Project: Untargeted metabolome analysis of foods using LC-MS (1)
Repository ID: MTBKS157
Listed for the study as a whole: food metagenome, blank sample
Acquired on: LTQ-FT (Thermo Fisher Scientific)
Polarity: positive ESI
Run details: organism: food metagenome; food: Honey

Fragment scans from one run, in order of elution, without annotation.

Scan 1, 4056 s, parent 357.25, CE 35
ProductMz | intensity
201.2120 | 1
241.2255 | 2
245.2164 | 2
263.2106 | 2
267.1232 | 2
283.3313 | 2
308.2896 | 2
315.8802 | 1
321.3569 | 7
339.2401 | 100
340.0340 | 3
348.1577 | 4

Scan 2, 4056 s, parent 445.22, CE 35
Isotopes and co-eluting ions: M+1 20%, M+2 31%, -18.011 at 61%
ProductMz | intensity
213.1211 | 27
241.2192 | 33
266.9690 | 21
301.2690 | 24
309.0558 | 26
317.1370 | 27
323.2886 | 32
343.1216 | 58
395.2907 | 23
399.1696 | 100
409.2350 | 36
418.2719 | 25
426.2930 | 24
427.3242 | 95

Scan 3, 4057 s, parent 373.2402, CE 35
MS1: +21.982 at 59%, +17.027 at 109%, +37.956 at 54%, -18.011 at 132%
ProductMz | intensity
170.9757 | 16
237.0922 | 15
279.2348 | 33
281.1136 | 29
282.7523 | 21
285.0943 | 15
315.2162 | 16
324.3775 | 12
327.2550 | 27
337.0778 | 24
345.2412 | 26
354.7868 | 27
355.4034 | 100
356.2344 | 19

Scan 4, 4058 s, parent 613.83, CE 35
ProductMz | intensity
325.3162 | 11
440.9785 | 20
452.5090 | 21
459.1639 | 11
491.2521 | 18
493.1959 | 26
540.0284 | 11
549.5176 | 39
551.2162 | 11
577.1308 | 21
595.0463 | 100
596.5165 | 27
600.6499 | 33
605.0618 | 13

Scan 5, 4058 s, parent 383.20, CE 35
ProductMz | intensity
108.1179 | 100
138.9153 | 14
142.1104 | 42
194.7821 | 21
223.2489 | 16
235.1750 | 44
269.2190 | 34
275.1186 | 71
293.2716 | 39
315.3925 | 27
319.3040 | 20
325.3415 | 31
341.3098 | 21
365.4140 | 15

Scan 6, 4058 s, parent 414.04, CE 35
ProductMz | intensity
194.9559 | 27
237.0207 | 13
239.1236 | 27
269.1251 | 24
320.3156 | 29
323.9991 | 45
324.8864 | 38
327.1553 | 46
339.8348 | 16
355.7735 | 13
395.6605 | 100
396.4471 | 31
397.2190 | 41
404.8718 | 28

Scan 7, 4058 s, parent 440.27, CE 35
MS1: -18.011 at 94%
ProductMz | intensity
177.1130 | 8
182.8732 | 6
296.0921 | 9
321.8218 | 7
350.1779 | 24
386.8612 | 10
396.0365 | 17
404.4112 | 11
409.1545 | 12
418.9186 | 8
421.3965 | 26
422.2495 | 100
423.4576 | 11
430.9955 | 13

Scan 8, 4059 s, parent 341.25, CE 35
ProductMz | intensity
120.9932 | 2
135.1500 | 2
183.2217 | 2
188.9813 | 2
196.9963 | 4
201.1513 | 2
211.0576 | 3
213.2097 | 3
216.9321 | 4
247.2008 | 3
255.2239 | 2
276.2067 | 2
305.2283 | 5
323.3260 | 100

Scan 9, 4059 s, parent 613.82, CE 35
ProductMz | intensity
269.2761 | 26
305.3543 | 21
327.0117 | 47
373.9763 | 29
397.0717 | 36
433.2206 | 71
474.3055 | 38
493.5369 | 30
521.4103 | 27
535.4777 | 100
541.4537 | 44
553.5345 | 37
595.0917 | 20

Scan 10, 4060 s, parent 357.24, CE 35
ProductMz | intensity
174.9594 | 2
203.0429 | 1
227.1776 | 1
262.9807 | 5
267.1260 | 2
269.1722 | 2
293.2504 | 1
297.1770 | 2
303.1426 | 2
308.2390 | 1
321.2840 | 7
322.0616 | 1
339.2804 | 100
340.3038 | 2

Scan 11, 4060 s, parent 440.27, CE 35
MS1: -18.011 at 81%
ProductMz | intensity
226.9315 | 13
263.1699 | 11
353.2341 | 19
369.1910 | 13
379.3800 | 40
381.8750 | 9
383.3011 | 15
394.2554 | 17
398.4752 | 11
405.2764 | 11
421.3680 | 32
422.3587 | 100
423.3510 | 16
430.2226 | 28

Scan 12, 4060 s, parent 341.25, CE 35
ProductMz | intensity
135.0445 | 3
139.0605 | 3
142.9641 | 4
187.0808 | 4
223.1727 | 3
238.7435 | 4
241.1921 | 3
247.2263 | 3
251.1492 | 4
253.1684 | 3
266.9429 | 3
295.2846 | 3
305.1002 | 6
323.2584 | 100

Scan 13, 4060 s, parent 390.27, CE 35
ProductMz | intensity
199.1453 | 6
208.1921 | 7
231.1942 | 10
264.0210 | 5
316.2432 | 9
322.7541 | 9
324.2134 | 7
337.4127 | 7
341.3149 | 100
349.0390 | 12
355.3123 | 80
359.2720 | 8
367.9354 | 9
373.0026 | 100

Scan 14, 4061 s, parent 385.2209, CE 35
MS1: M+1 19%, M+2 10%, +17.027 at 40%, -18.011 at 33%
ProductMz | intensity
225.1664 | 4
255.1943 | 16
265.2489 | 4
277.0625 | 18
291.9680 | 5
295.0985 | 22
311.0232 | 5
323.2455 | 6
325.1081 | 15
327.1561 | 6
335.2701 | 4
337.0631 | 5
349.2168 | 34
367.2029 | 100

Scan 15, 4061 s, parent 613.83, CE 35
ProductMz | intensity
325.2860 | 81
339.2608 | 85
397.1207 | 97
443.2164 | 27
522.3359 | 42
523.4789 | 68
529.6427 | 28
542.6195 | 70
548.4728 | 45
549.4206 | 30
570.2681 | 39
578.2780 | 77
595.1266 | 30
596.0622 | 100

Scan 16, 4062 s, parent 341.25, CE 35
ProductMz | intensity
119.0039 | 2
165.0684 | 5
177.0462 | 3
203.0713 | 2
206.0456 | 3
215.2631 | 4
227.1957 | 4
231.1173 | 2
247.2324 | 7
259.0531 | 2
281.2634 | 3
305.1772 | 2
323.4004 | 100
324.0473 | 3

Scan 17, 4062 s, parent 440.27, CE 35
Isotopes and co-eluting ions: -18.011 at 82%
ProductMz | intensity
128.0819 | 30
145.1890 | 17
241.2792 | 21
278.9757 | 22
342.0443 | 10
351.4169 | 25
381.2350 | 17
386.8503 | 54
422.2175 | 100

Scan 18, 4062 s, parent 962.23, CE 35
ProductMz | intensity
511.4026 | 26
623.5748 | 42
772.9160 | 75
790.7863 | 29
816.8162 | 36
901.5598 | 100

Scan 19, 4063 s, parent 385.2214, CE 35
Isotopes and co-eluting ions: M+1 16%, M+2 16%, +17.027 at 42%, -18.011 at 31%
ProductMz | intensity
208.0222 | 3
239.1476 | 3
254.9485 | 6
276.8010 | 17
283.1371 | 3
295.0482 | 21
297.1666 | 5
313.0032 | 6
325.0303 | 11
346.3803 | 6
349.0216 | 16
351.3912 | 4
355.6706 | 6
367.1167 | 100

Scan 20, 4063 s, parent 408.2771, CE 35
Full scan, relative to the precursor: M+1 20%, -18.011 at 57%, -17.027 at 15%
ProductMz | intensity
137.0242 | 9
182.9510 | 15
290.1275 | 9
317.8486 | 15
337.2583 | 27
348.1203 | 34
355.2153 | 41
364.3106 | 17
367.2768 | 28
372.4439 | 22
373.2552 | 11
390.4157 | 100
391.2784 | 59
399.2640 | 11

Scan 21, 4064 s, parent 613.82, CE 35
ProductMz | intensity
250.9706 | 41
254.3152 | 25
285.2139 | 30
417.8423 | 38
433.3503 | 24
492.8090 | 30
539.1250 | 22
575.0767 | 20
579.1990 | 20
595.5594 | 100
596.4698 | 27
597.2812 | 30
604.2198 | 50
608.1094 | 58

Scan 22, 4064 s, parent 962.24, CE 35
ProductMz | intensity
390.0785 | 18
648.2198 | 93
799.2571 | 25
808.9874 | 39
889.3307 | 100
946.1920 | 63

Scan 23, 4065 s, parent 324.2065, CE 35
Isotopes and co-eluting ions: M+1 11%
ProductMz | intensity
212.0649 | 3
268.1643 | 100
306.2023 | 1
307.1343 | 1

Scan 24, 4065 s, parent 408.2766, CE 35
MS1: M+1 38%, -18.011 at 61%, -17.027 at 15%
ProductMz | intensity
120.9668 | 15
186.1792 | 9
216.8102 | 12
243.8476 | 10
390.3072 | 100
397.3658 | 8

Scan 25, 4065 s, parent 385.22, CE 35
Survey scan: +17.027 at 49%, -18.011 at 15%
ProductMz | intensity
169.9999 | 6
225.0768 | 7
240.8564 | 6
258.9705 | 10
272.0918 | 12
277.0760 | 25
283.3300 | 9
295.1225 | 24
297.2665 | 13
305.1813 | 8
323.8490 | 18
325.1047 | 9
339.1799 | 14
367.1833 | 100

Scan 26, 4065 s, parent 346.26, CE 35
ProductMz | intensity
121.0061 | 10
133.0619 | 6
136.9042 | 17
169.0889 | 10
175.1901 | 6
238.9970 | 24
257.0375 | 11
292.0974 | 6
293.2909 | 28
297.2476 | 5
298.1558 | 25
319.3578 | 18
328.0538 | 49
328.9704 | 100

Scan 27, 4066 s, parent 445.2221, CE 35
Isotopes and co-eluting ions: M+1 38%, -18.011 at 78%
ProductMz | intensity
145.9643 | 26
199.0211 | 28
245.1570 | 20
261.7304 | 70
303.1155 | 27
311.0697 | 21
315.0070 | 22
325.3229 | 50
383.2907 | 31
398.9940 | 55
411.2926 | 100
427.4281 | 20
428.3058 | 46
437.0873 | 22

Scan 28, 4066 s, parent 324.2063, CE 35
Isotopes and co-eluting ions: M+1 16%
ProductMz | intensity
212.0851 | 3
268.1543 | 100
306.1155 | 2

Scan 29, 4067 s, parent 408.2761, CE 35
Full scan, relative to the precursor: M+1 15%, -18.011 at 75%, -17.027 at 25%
ProductMz | intensity
127.0198 | 10
240.2230 | 15
285.2043 | 11
297.2362 | 8
311.3235 | 14
348.0959 | 38
370.6858 | 37
373.4151 | 8
376.3734 | 9
384.9819 | 23
390.4309 | 100
391.4679 | 47
393.2580 | 19
399.8511 | 26

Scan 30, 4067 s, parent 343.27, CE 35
ProductMz | intensity
214.9810 | 1
240.2206 | 2
247.2217 | 1
249.2458 | 2
289.2047 | 2
306.9293 | 2
315.2650 | 3
325.2518 | 100
326.2097 | 4

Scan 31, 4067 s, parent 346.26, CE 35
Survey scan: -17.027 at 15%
ProductMz | intensity
123.0732 | 17
185.0599 | 24
199.0489 | 22
217.2184 | 36
237.0372 | 21
251.2001 | 20
277.2794 | 34
279.3447 | 18
293.2515 | 66
301.2879 | 18
310.0555 | 42
328.1633 | 100
329.1644 | 46
331.9822 | 32

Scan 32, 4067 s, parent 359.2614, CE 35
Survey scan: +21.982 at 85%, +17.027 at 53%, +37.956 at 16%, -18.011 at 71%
ProductMz | intensity
171.1551 | 2
245.2670 | 3
249.2660 | 2
251.0421 | 4
257.0317 | 2
265.1421 | 4
271.1701 | 2
310.2437 | 3
314.2186 | 2
315.2554 | 2
324.3707 | 3
340.2463 | 3
341.2892 | 100
342.1377 | 4

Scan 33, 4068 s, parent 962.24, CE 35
ProductMz | intensity
551.5161 | 25
636.2806 | 41
772.2277 | 50
782.8442 | 100
859.8061 | 25
888.5294 | 81
944.5098 | 88

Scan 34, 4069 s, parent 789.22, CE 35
ProductMz | intensity
541.4873 | 66
612.6089 | 34
623.7411 | 28
634.5119 | 60
651.6770 | 63
676.7556 | 28
681.1497 | 57
684.3734 | 52
730.5245 | 23
731.3864 | 100
753.2870 | 59
771.1818 | 45
774.3856 | 46
779.2709 | 35

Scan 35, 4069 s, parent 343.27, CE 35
ProductMz | intensity
144.9709 | 1
164.9458 | 1
249.0788 | 1
252.8225 | 2
269.1894 | 2
288.7348 | 1
297.1938 | 4
307.3578 | 6
315.1444 | 3
325.2705 | 100
326.1797 | 2
334.2963 | 2

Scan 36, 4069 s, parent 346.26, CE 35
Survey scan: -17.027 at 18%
ProductMz | intensity
132.9678 | 13
212.8054 | 24
249.0567 | 15
261.0014 | 11
275.0903 | 100
286.8301 | 18
293.3553 | 21
311.2478 | 14
315.0345 | 22
328.2160 | 76
332.3125 | 10
336.9305 | 44

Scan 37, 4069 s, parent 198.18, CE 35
ProductMz | intensity
68.9117 | 49
71.0617 | 22
72.0069 | 29
80.9150 | 32
82.8800 | 43
85.9597 | 23
94.8910 | 20
96.9130 | 100
106.9751 | 47
111.0488 | 55
152.1647 | 25
162.9247 | 34
170.0613 | 29
180.0905 | 69

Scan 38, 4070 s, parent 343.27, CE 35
ProductMz | intensity
173.1133 | 2
205.0348 | 2
253.0209 | 5
259.0556 | 2
271.0284 | 2
289.0320 | 1
301.0714 | 1
307.0204 | 6
311.3723 | 1
325.2607 | 100
326.3550 | 3

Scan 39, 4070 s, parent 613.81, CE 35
ProductMz | intensity
329.3569 | 60
424.8772 | 56
429.4221 | 71
437.5237 | 64
442.7935 | 74
443.5021 | 67
495.6559 | 77
541.4313 | 100
555.2820 | 65
565.9365 | 78
578.4201 | 76
586.6550 | 61
595.2661 | 76
596.3946 | 59

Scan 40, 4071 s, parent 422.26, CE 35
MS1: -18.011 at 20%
ProductMz | intensity
211.2316 | 13
255.1998 | 15
261.0974 | 13
332.0284 | 23
337.2924 | 39
348.2852 | 16
351.2396 | 15
355.3031 | 13
360.3443 | 12
374.2379 | 14
386.0977 | 21
386.9809 | 49
391.3507 | 13
403.9914 | 100

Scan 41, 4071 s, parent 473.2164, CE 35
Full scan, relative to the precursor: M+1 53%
ProductMz | intensity
263.0716 | 15
311.2715 | 12
335.2734 | 30
369.1940 | 100
377.3503 | 18
385.4018 | 10
411.1075 | 27
413.0834 | 38
419.4270 | 32
427.3144 | 65
429.2662 | 49
437.1145 | 66
454.6534 | 14
455.2569 | 91

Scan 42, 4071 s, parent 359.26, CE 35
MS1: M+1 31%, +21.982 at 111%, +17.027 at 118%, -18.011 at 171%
ProductMz | intensity
200.8836 | 2
215.0561 | 2
253.2380 | 4
265.2340 | 10
287.2051 | 2
310.3303 | 3
315.2646 | 3
323.1454 | 19
328.2034 | 2
340.6799 | 10
341.3318 | 100
342.1944 | 3
350.0156 | 2
350.7113 | 3

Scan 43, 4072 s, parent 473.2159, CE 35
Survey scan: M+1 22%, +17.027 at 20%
ProductMz | intensity
199.1687 | 17
295.2606 | 18
311.3265 | 32
366.7303 | 23
369.2711 | 71
375.1243 | 20
385.1229 | 32
411.2232 | 84
413.0081 | 59
427.4203 | 79
429.3886 | 37
437.1891 | 68
445.3846 | 26
455.2810 | 100

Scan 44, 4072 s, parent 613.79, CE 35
ProductMz | intensity
299.1307 | 19
327.2782 | 32
367.0220 | 25
377.2923 | 41
402.3987 | 21
505.5285 | 34
521.2874 | 21
540.1991 | 42
546.2064 | 24
578.5557 | 30
594.6483 | 43
595.5145 | 100
596.2673 | 60
605.3491 | 37

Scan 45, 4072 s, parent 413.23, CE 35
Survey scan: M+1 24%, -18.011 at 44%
ProductMz | intensity
255.0982 | 20
263.0276 | 9
265.2083 | 11
269.1398 | 10
276.2439 | 10
282.2131 | 12
299.0374 | 12
311.1457 | 10
322.6958 | 8
325.2698 | 28
353.3091 | 31
377.1748 | 8
395.3646 | 100
396.4528 | 8

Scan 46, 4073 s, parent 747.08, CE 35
ProductMz | intensity
419.4816 | 80
438.4670 | 100
576.1558 | 11
625.3082 | 29
686.2091 | 45
729.2229 | 38

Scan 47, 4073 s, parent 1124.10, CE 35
ProductMz | intensity
701.2809 | 77
766.0420 | 61
892.0596 | 41
1061.2965 | 100
1082.8083 | 33

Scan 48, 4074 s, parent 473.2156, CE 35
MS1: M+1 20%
ProductMz | intensity
186.9522 | 16
231.1249 | 16
295.3411 | 14
335.1988 | 19
369.3336 | 100
393.0780 | 21
411.1662 | 70
412.8732 | 63
413.4737 | 15
427.3591 | 95
429.3275 | 40
432.1692 | 14
437.1584 | 95
455.2134 | 84

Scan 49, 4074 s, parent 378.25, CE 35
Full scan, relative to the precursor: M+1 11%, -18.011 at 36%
ProductMz | intensity
143.0853 | 11
155.1380 | 23
161.1915 | 14
167.1322 | 11
192.9562 | 21
225.1682 | 30
307.2156 | 18
311.7847 | 15
325.2477 | 14
329.1226 | 18
342.6956 | 56
360.2054 | 100
361.2721 | 52
369.3375 | 14

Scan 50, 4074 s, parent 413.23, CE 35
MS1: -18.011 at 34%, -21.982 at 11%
ProductMz | intensity
179.8144 | 7
227.1942 | 8
237.0998 | 8
241.2682 | 10
290.9825 | 7
297.3486 | 9
303.0471 | 10
325.2495 | 24
327.2339 | 6
339.3806 | 8
341.4048 | 8
367.3271 | 12
375.0870 | 7
395.3860 | 100

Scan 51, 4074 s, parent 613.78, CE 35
ProductMz | intensity
330.2960 | 47
367.4400 | 37
388.2717 | 16
390.1012 | 57
420.3514 | 54
436.9478 | 60
566.8489 | 52
595.1767 | 100
596.1565 | 21

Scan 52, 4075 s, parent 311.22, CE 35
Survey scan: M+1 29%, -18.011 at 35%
ProductMz | intensity
167.0574 | 3
184.9888 | 6
193.1778 | 2
211.0377 | 3
221.1878 | 6
237.1691 | 3
249.2966 | 2
251.0523 | 6
253.1368 | 6
255.2823 | 2
265.2415 | 5
275.2550 | 8
283.1730 | 3
293.2527 | 100

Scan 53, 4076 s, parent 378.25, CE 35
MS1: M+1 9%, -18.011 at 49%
ProductMz | intensity
109.0590 | 19
125.0331 | 25
158.9092 | 14
163.0216 | 26
198.2101 | 18
218.0255 | 15
250.9940 | 27
288.1436 | 27
288.9905 | 21
314.6718 | 15
342.2105 | 29
343.3364 | 21
360.4401 | 100
361.3609 | 27

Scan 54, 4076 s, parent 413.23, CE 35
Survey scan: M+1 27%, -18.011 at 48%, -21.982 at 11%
ProductMz | intensity
197.0387 | 21
199.1353 | 10
227.1525 | 24
241.1409 | 44
253.9533 | 10
265.2468 | 8
269.0346 | 13
299.2392 | 11
313.2452 | 8
319.2098 | 13
339.2664 | 7
353.1932 | 11
367.1206 | 22
395.4265 | 100

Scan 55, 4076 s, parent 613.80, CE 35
ProductMz | intensity
183.0741 | 26
336.1362 | 32
411.2931 | 20
416.4229 | 59
421.3806 | 19
432.4838 | 34
433.2545 | 26
443.3058 | 20
555.3346 | 17
567.4847 | 27
568.4299 | 100
590.0662 | 35
595.0517 | 48
596.1420 | 32

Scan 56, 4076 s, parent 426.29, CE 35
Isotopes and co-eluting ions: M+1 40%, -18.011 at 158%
ProductMz | intensity
270.2508 | 24
282.3289 | 8
294.3035 | 9
352.4275 | 7
362.6769 | 54
390.7004 | 6
408.1495 | 100

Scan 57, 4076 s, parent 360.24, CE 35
ProductMz | intensity
151.0563 | 9
211.1651 | 29
229.1787 | 23
230.1053 | 20
235.1170 | 21
251.0439 | 21
269.9933 | 11
275.2785 | 10
289.3051 | 30
311.0471 | 11
324.7580 | 88
332.2427 | 10
342.1187 | 100
345.0937 | 9

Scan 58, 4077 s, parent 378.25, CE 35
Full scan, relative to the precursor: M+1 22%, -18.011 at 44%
ProductMz | intensity
119.0117 | 35
183.1018 | 11
191.0566 | 11
231.0800 | 11
233.1107 | 15
258.1295 | 21
267.0229 | 26
288.3621 | 57
302.1479 | 13
311.2291 | 12
343.0273 | 76
347.8581 | 11
360.4299 | 100
361.2927 | 30

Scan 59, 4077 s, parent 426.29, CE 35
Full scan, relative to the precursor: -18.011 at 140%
ProductMz | intensity
191.0595 | 24
239.1827 | 10
254.2993 | 11
261.1222 | 20
329.3464 | 11
333.0936 | 12
335.3996 | 11
377.3122 | 16
380.4077 | 12
408.2724 | 100
409.1949 | 15
411.2594 | 30
413.9286 | 23
417.3644 | 14

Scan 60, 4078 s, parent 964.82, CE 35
ProductMz | intensity
370.5612 | 40
848.7701 | 100
